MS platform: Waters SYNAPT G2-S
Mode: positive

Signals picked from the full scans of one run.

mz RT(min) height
147.011 0.34 4.6e2
279.094 0.48 2.9e2
147.012 0.59 4.5e2
147.012 0.80 4.5e2
279.094 1.13 2.8e2
279.096 1.24 2.4e2
171.113 1.42 2.7e2
204.124 1.47 2.6e2
279.094 1.54 3.3e2
154.073 1.56 3.7e2
279.095 1.57 2.4e2
279.095 1.63 2.5e2
154.074 1.66 2.5e2
279.097 1.76 2.6e2
279.093 1.76 2.9e2
279.096 1.97 2.3e2
279.095 2.07 2.6e2
273.183 2.13 2.4e2
279.094 2.14 2.7e2
316.923 2.18 2.8e2
446.846 2.18 2.4e2
446.850 2.19 2.9e2
433.006 2.19 2.8e2
340.884 2.19 2.8e2
253.026 2.21 3.0e2
171.022 2.21 2.8e2
112.981 2.23 3.8e2
89.019 2.24 2.6e2
97.007 2.24 3.4e2
237.053 2.24 2.3e2
229.066 2.26 4.3e2
155.050 2.26 3.8e2
279.123 2.27 3.0e2
477.210 2.27 3.1e2
411.180 2.27 2.9e2
345.151 2.27 4.7e2
469.221 2.27 4.4e2
155.048 2.27 3.1e2
353.138 2.27 2.5e2
543.237 2.28 3.8e2
